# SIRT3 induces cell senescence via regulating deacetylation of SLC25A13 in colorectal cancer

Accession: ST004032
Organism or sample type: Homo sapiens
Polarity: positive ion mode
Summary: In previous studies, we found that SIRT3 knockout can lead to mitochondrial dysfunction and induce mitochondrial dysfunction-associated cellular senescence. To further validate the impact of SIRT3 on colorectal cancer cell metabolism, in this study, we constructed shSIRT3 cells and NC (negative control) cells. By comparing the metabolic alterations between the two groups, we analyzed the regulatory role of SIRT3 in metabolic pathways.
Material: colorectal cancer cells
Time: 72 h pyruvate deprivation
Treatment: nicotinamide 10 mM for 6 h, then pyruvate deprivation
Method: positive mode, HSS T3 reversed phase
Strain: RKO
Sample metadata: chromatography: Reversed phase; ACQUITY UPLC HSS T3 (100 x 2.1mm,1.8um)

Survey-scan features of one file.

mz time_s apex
254.8224 77 1.1e7
144.0625 77 9.1e6
178.0579 77 6.8e6
314.7777 77 5.7e6
150.0131 77 5.5e6
175.1182 78 1.6e8
169.0576 78 5.0e7
156.0761 78 3.1e7
203.0516 78 2.5e7
191.0394 78 1.9e7
112.0367 78 1.1e7
188.1749 78 9.9e6
134.0183 78 9.4e6
122.0808 78 8.5e6
155.0420 78 7.2e6
110.0711 78 6.7e6
238.0438 78 6.2e6
143.9874 78 5.7e6
104.1070 79 7.0e8
120.0652 79 1.2e8
147.0757 79 6.3e7
280.0906 79 4.6e7
105.1103 79 4.1e7
142.0469 79 4.0e7
184.0725 79 3.3e7
185.0315 79 8.8e6
134.0443 79 5.7e6
148.0597 80 2.7e8
258.1088 80 1.7e8
130.0494 80 7.9e7
84.0446 80 5.1e7
102.0550 80 1.8e7
214.0052 80 1.2e7
243.1822 80 1.1e7
296.0644 80 9.1e6
361.0574 80 9.0e6
152.0311 80 6.9e6
271.9634 80 6.7e6
170.0416 80 9.3e7
98.9842 80 7.7e7
192.0234 80 5.3e7
311.9814 80 1.5e7
333.9632 80 1.0e7
289.9996 80 9.8e6
186.0155 80 6.5e6
118.0860 81 3.5e7
262.9055 81 8.2e6
175.0569 81 5.6e6
162.1117 82 8.4e7
142.9474 82 2.7e7
120.9658 82 7.8e6
283.0174 82 6.1e6
137.0704 83 3.1e8
99.0805 83 8.1e6
75.0444 83 6.6e6
173.0413 84 2.8e7
84.0810 84 2.8e7
354.0751 85 7.5e6
263.1447 85 5.0e7
265.1103 85 4.9e7
129.0654 85 4.6e7
244.0779 85 2.4e7
332.0933 85 2.0e7
178.0701 85 1.6e7
204.0856 85 1.3e7
136.0475 85 1.1e7
122.0708 85 1.1e7
114.0660 85 1.1e7
310.1115 85 9.6e6
132.0815 85 8.2e6
324.0573 85 7.9e6
116.0703 86 8.7e8
204.1221 86 5.1e7
133.0795 86 4.1e7
630.0672 86 3.1e7
203.1493 86 2.6e7
652.0490 86 2.5e7
115.0364 86 2.5e7
138.0519 86 2.1e7
608.0854 86 1.5e7
348.0682 86 1.4e7
674.0308 86 1.2e7
267.0573 86 8.6e6
364.0632 86 8.1e6
132.0710 86 7.9e6
224.1269 86 6.7e6
162.0753 86 5.8e6
157.0101 88 7.5e6
178.9918 88 7.4e6
82.9452 89 9.4e6
164.9293 90 1.6e7
256.8194 90 8.1e6
118.0860 91 1.1e8
613.1560 91 1.8e7
635.1378 91 1.3e7
657.1196 91 8.7e6
140.0676 91 6.7e6
679.1012 91 6.4e6
254.8223 91 6.3e6
138.9058 91 5.9e6
307.0816 91 6.7e7
142.9474 93 1.4e7
258.1088 93 1.3e7
175.1182 93 1.0e7
184.0725 93 7.3e6
164.9293 94 1.7e7
104.1069 97 6.1e7
330.0712 97 8.2e6
98.9842 98 3.8e7
148.0597 99 1.4e7
98.9842 101 5.1e7
142.9474 101 1.6e7
98.9842 104 5.4e7
84.0810 104 2.0e7
127.0385 106 9.9e6
113.0343 108 2.0e7
98.9842 109 4.6e7
84.0810 109 2.5e7
116.0704 110 2.5e7
157.0100 110 5.6e6
113.0343 111 2.5e7
152.0560 111 2.1e7
113.0343 114 2.9e7
127.0385 115 1.1e7
130.0494 115 9.0e6
118.0860 116 1.2e8
150.0576 118 3.9e7
99.0805 118 8.7e6
79.0215 119 1.6e7
148.0419 121 1.8e7
89.0599 122 1.5e7
174.0378 124 1.2e7
115.1115 124 9.8e6
75.0444 124 7.3e6
99.0805 125 1.0e7
166.0524 125 1.3e7
136.0612 128 3.0e7
174.0378 128 1.8e7
127.0385 130 1.2e7
145.0489 130 9.9e6
174.0378 132 2.0e7
325.0862 132 1.4e7
130.0494 132 1.3e7
153.0530 132 7.2e6
627.1832 132 7.1e6
152.0560 132 3.7e8
303.1044 132 1.8e7
301.1061 133 5.6e6
115.1115 134 9.4e6
99.0805 134 9.2e6
150.0577 136 2.3e8
133.0312 136 5.3e7
204.1221 136 3.2e7
151.0610 136 1.2e7
104.0528 136 1.1e7
102.0549 136 5.9e6
113.0344 137 9.6e7
166.0525 137 1.4e7
84.0446 137 9.5e6
98.9842 137 7.1e6
325.0414 139 1.5e7
347.0232 139 5.7e6
148.0420 140 1.9e7
89.0599 141 1.5e7
130.0494 143 4.8e7
84.0446 143 1.3e7
99.0805 143 9.1e6
245.0756 144 1.3e7
267.0573 144 9.1e6
145.0488 145 8.9e6
152.0559 146 2.1e7
168.0647 146 8.3e6
150.0543 146 7.2e6
308.0893 152 2.4e8
137.0451 152 4.7e7
330.0711 152 8.9e6
84.0810 153 3.1e7
99.0804 153 9.1e6
159.0269 154 6.4e6
123.0549 157 4.5e8
124.0582 157 3.0e7
259.0924 158 6.4e6
137.0452 159 2.5e8
84.0810 159 3.3e7
75.0444 159 7.2e6
84.0447 160 8.0e6
137.0452 163 4.3e8
348.0685 164 5.3e7
84.0810 164 3.3e7
99.0805 164 9.8e6
75.0444 168 7.4e6
130.0494 168 2.0e7
89.0599 169 1.8e7
113.0343 169 6.4e6
84.0810 172 3.2e7
99.0805 172 1.0e7
137.0452 173 5.4e8
115.1115 173 1.0e7
137.0451 177 7.6e8
89.0599 181 1.6e7
137.0394 181 6.1e6
295.0646 182 1.7e7
130.0494 183 4.0e7
138.0422 183 1.7e7
137.0451 184 1.1e9
273.0828 184 6.1e7
159.0270 184 2.0e7
84.0447 184 9.8e6
137.0409 185 6.4e6
170.0803 186 6.8e6
290.1330 190 5.6e6
130.0494 192 1.2e7
99.0804 192 1.0e7
113.0343 192 6.0e6
170.0803 193 2.2e7
86.0966 193 7.8e6
81.0702 193 5.6e6
132.1014 195 9.4e7
115.1115 196 1.1e7
364.0632 197 2.3e7
86.0966 202 1.1e8
268.1389 203 1.4e7
113.0343 203 6.6e6
115.1115 204 1.1e7
318.1179 208 6.7e6
99.0805 208 1.1e7
165.0538 208 9.8e6
113.0343 208 8.2e6
84.0810 209 3.1e7
75.0444 211 8.9e6
101.0233 212 7.2e6
204.0856 212 7.1e6
130.0494 213 8.5e6
145.0488 213 8.1e6
84.0446 213 6.9e6
132.1014 214 4.8e8
608.0854 214 2.0e7
136.0751 214 1.3e7
113.0343 214 1.0e7
75.0444 217 8.6e6
136.0751 219 1.3e7
123.0549 219 8.1e6
739.1791 220 6.9e6
113.0343 221 1.1e7
130.0494 221 6.2e6
165.0538 222 1.2e7
84.0446 222 6.2e6
132.1014 223 6.1e8
136.0751 223 1.4e7
123.0549 223 8.4e6
86.0966 223 1.3e8
165.0538 224 1.3e7
87.1000 224 8.3e6
133.1047 225 4.7e7
123.0549 226 8.9e6
86.0966 227 1.3e8
113.0343 233 1.3e7
307.0815 234 3.2e7
182.0803 235 1.8e8
136.0751 235 4.1e7
165.0538 235 3.4e7
123.0437 235 1.8e7
119.0488 235 9.1e6
145.0489 235 8.6e6
147.0433 235 8.0e6
91.0543 235 7.0e6
95.0492 235 5.7e6
84.0810 239 3.5e7
89.0599 240 1.8e7
137.0452 241 7.6e6
113.0344 246 2.0e7
137.0452 246 6.4e6
89.0599 248 1.9e7
84.0810 249 3.2e7
205.0631 250 6.4e6
113.0343 252 2.3e7
127.0385 252 1.0e7
84.0810 254 3.7e7
86.0603 255 7.2e6
127.0385 259 1.0e7
89.0599 260 1.7e7
113.0344 261 3.8e7
115.1115 263 1.1e7
113.0343 265 4.5e7
130.0494 268 6.7e6
113.0343 270 5.9e7
245.0755 270 1.9e7
267.0573 270 1.0e7
89.0599 273 1.8e7
127.0385 280 1.0e7
84.0811 283 3.8e7
99.0805 286 1.1e7
115.1115 286 1.1e7
166.0716 291 1.0e7
166.0716 294 1.3e7
113.0344 294 8.7e6
130.0494 295 6.3e6
127.0385 295 1.1e7
84.0446 295 7.3e6
84.0810 300 4.1e7
89.0599 301 1.9e7
115.1115 301 1.1e7
90.9478 306 1.1e7
159.9684 306 1.0e7
113.9635 306 8.7e6
182.9843 306 6.9e6
99.0805 311 1.1e7
267.1437 316 7.8e6
130.0494 318 6.6e6
127.0386 319 1.0e7
145.0489 319 8.1e6
127.0498 322 7.6e6
84.0810 324 4.0e7
218.1377 326 9.7e6
84.0810 334 4.2e7
332.5600 337 7.0e6
141.9580 339 2.6e7
159.9684 339 1.8e7
90.9478 339 1.5e7
113.9635 339 1.4e7
182.9843 339 1.4e7
123.0549 339 6.9e6
118.9423 339 6.6e6
136.9526 339 6.0e6
89.0599 340 1.9e7
84.0446 340 5.9e6
84.0810 341 4.1e7
81.0702 341 5.7e6
130.0494 346 6.7e6
89.0599 349 1.9e7
75.0444 349 1.1e7
130.0494 351 7.0e6
127.0385 353 8.3e6
84.0810 355 4.5e7
99.0805 358 1.1e7
115.1115 359 1.0e7
307.0817 360 5.3e8
308.0798 360 3.9e7
130.0493 360 6.9e6
152.0560 360 5.6e6
613.1563 361 8.1e7
84.0446 362 6.8e6
141.9580 364 1.2e7
159.9684 364 8.3e6
182.9843 364 6.5e6
84.0810 366 4.5e7
115.1115 366 1.2e7
99.0805 366 1.1e7
145.0489 373 6.6e6
123.0549 373 6.5e6
127.0386 373 9.1e6
159.9684 377 1.7e7
113.9635 377 1.5e7
182.9843 377 1.2e7
118.9423 377 6.6e6
136.9526 377 6.4e6
84.0810 379 4.5e7
130.0494 384 6.3e6
89.0599 387 2.1e7
141.9580 388 1.7e7
159.9684 388 1.2e7
113.9635 388 1.0e7
182.9843 388 9.2e6
152.0560 389 6.6e6
145.0489 393 7.7e6
84.0446 393 6.4e6
130.0494 394 6.7e6
84.0810 395 4.9e7
89.0599 395 2.1e7
141.9580 401 4.0e7
159.9684 401 2.8e7
113.9635 401 2.4e7
182.9843 401 2.4e7
118.9423 401 9.6e6
136.9526 401 8.2e6
152.0560 402 1.8e7
284.0974 404 7.5e6
89.0599 405 2.2e7
152.0560 405 1.8e7
89.0599 410 2.1e7
127.0385 411 9.6e6
123.0549 411 6.5e6
89.0599 413 2.3e7
182.9843 419 1.9e7
113.9634 419 1.6e7
90.9478 419 1.3e7
84.0810 422 5.1e7
141.9580 425 2.2e7
159.9684 425 1.4e7
182.9843 425 1.3e7
113.9634 425 1.2e7
141.9580 431 3.8e7
159.9684 431 2.6e7
113.9635 431 2.3e7
182.9843 431 2.3e7
118.9423 431 7.9e6
136.9526 431 7.3e6
101.0961 431 6.2e6
89.0599 433 2.4e7
75.0444 433 1.2e7
